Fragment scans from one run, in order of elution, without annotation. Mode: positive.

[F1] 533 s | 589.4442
No.,ProductMz,I(rel)
1,101.0965,567
2,115.0750,1952
3,115.1121,5625
4,116.1143,905
5,117.0912,10000
6,118.0951,443
7,158.1204,576
8,159.1356,560
9,173.1532,6382
10,174.1546,767
11,175.1327,7490
12,176.1348,705
13,231.1959,864
14,233.1740,4419
15,234.1783,681
16,262.1927,337
17,291.2175,1322
18,349.2560,1379
19,350.2626,402
20,407.3039,530
21,465.3473,315

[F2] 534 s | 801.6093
No.,ProductMz,I(rel)
1,135.0784,2351
2,179.1427,1989
3,193.1254,3213
4,233.1727,1710
5,236.1694,1447
6,261.2226,10000
7,262.2250,2629
8,263.1512,1418
9,291.2165,2559
10,301.2579,2406
11,309.2056,1503
12,319.2606,7622
13,320.2641,1864
14,377.3172,1641
15,378.3141,1627
16,407.3085,1266
17,497.7594,1182
18,506.1076,1251
19,551.4617,1558
20,611.4178,2878
21,680.4997,1210
22,801.6164,2476

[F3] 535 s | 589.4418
No.,ProductMz,I(rel)
1,97.0666,390
2,99.0811,995
3,101.0959,593
4,115.0752,867
5,115.1114,8696
6,117.0914,10000
7,118.0940,1074
8,156.1386,449
9,159.1404,467
10,173.1541,8843
11,174.1578,715
12,175.1327,7461
13,176.1354,792
14,231.1512,363
15,231.1947,936
16,232.2024,390
17,233.1734,4214
18,234.1785,1090
19,291.2166,1750
20,349.2632,503
21,407.3029,952
22,465.3385,523

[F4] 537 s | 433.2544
No.,ProductMz,I(rel)
1,141.1617,1295
2,206.0912,1240
3,219.0926,901
4,228.0902,1028
5,228.1194,10000
6,229.0830,606
7,229.1254,2183
8,238.2262,1394
9,276.0052,1240
10,372.9646,789
11,387.9695,958
12,391.0519,760
13,433.2583,1394

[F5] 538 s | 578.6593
No.,ProductMz,I(rel)
1,101.0686,911
2,117.0917,786
3,224.9859,634
4,228.1187,598
5,238.9709,759
6,282.2768,661
7,299.2959,607
8,299.3443,911
9,303.2859,509
10,309.0870,625
11,319.0404,428
12,349.0225,598
13,408.9969,482
14,488.2630,750
15,495.9744,616
16,518.9944,1080
17,522.5886,545
18,523.6143,812
19,535.5087,571
20,557.9542,687
21,576.3626,982
22,578.6564,10000

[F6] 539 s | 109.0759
No.,ProductMz,I(rel)
1,84.2666,461
2,109.0794,10000

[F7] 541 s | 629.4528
No.,ProductMz,I(rel)
1,81.0327,1887
2,115.1113,6367
3,116.1151,1605
4,117.0941,1340
5,173.1530,10000
6,175.1314,1235
7,206.1492,1111
8,228.1180,2487
9,231.1943,2927
10,233.1742,2620
11,243.1693,1641
12,249.2147,926
13,298.7435,1005
14,347.2746,1102
15,405.3303,1005
16,429.2753,1517
17,464.3649,979
18,476.3517,1102
19,485.3553,864
20,543.3731,1173
21,619.4297,1041
22,627.4575,970

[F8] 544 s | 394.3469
No.,ProductMz,I(rel)
1,226.0659,1952
2,228.1200,10000
3,229.1200,722
4,308.2357,1658
5,309.0139,2006
6,313.0978,1605
7,322.2474,2274
8,325.2664,2166
9,337.2699,642
10,339.1433,1551
11,377.3743,1952
12,379.3068,2245
13,392.3022,1765

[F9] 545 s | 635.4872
No.,ProductMz,I(rel)
1,101.0955,1351
2,115.0749,1176
3,115.1113,9785
4,117.0884,2111
5,173.1540,10000
6,174.1577,1317
7,175.1319,1586
8,214.1544,1143
9,231.1965,3010
10,233.1727,1432
11,243.1750,1486
12,255.1586,2097
13,272.1931,2070
14,289.2343,2561
15,330.2400,1936
16,359.2637,1216
17,429.2779,1331
18,485.3466,1559
19,629.4456,3313
20,632.4497,1633
21,632.9544,2318
22,633.4597,2097

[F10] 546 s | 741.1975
No.,ProductMz,I(rel)
1,147.0668,1714
2,221.0825,3875
3,239.0975,3225
4,266.9953,1680
5,281.0505,5317
6,295.1013,1467
7,299.0607,9517
8,300.0633,2966
9,301.0588,1680
10,326.9706,3562
11,327.9659,1825
12,341.0197,3640
13,344.9785,1982
14,355.0726,3281
15,359.0223,2039
16,360.0304,2329
17,415.0382,2262
18,429.0845,4961
19,430.0952,2463
20,503.1045,10000
21,504.1087,4377
22,505.1143,1736

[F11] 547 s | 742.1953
No.,ProductMz,I(rel)
1,168.0527,3550
2,239.0944,4443
3,248.0575,3025
4,273.1814,3550
5,281.0488,10000
6,282.0479,3921
7,289.2130,3396
8,299.0570,6206
9,300.0618,3921
10,323.0785,3118
11,326.9662,4507
12,341.0222,7871
13,355.0769,4382
14,356.0669,3240
15,417.0373,3704
16,429.0906,6265
17,430.0923,7158
18,503.1060,5679
19,504.1185,6421
20,505.1034,3364
21,640.4419,5186
22,640.9562,4011

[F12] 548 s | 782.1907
No.,ProductMz,I(rel)
1,131.1050,1411
2,228.1146,1829
3,242.0636,1710
4,264.0913,2345
5,275.1925,2107
6,340.9900,1431
7,342.0276,1431
8,344.0154,1431
9,374.1073,1431
10,422.9955,1491
11,446.1231,1372
12,449.1544,1531
13,575.4555,2306
14,640.4409,5963
15,640.9551,3578
16,641.4559,2266
17,691.5839,1431
18,694.9874,1789
19,721.4283,1670
20,740.4891,2604
21,778.5098,1372
22,782.1937,10000

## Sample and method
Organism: Homo sapiens
MS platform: maXis
Preparation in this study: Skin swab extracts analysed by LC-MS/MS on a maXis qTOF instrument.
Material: skin swab extract
Dataset: skin swabs
Keywords: skin swabs, lesions
Repository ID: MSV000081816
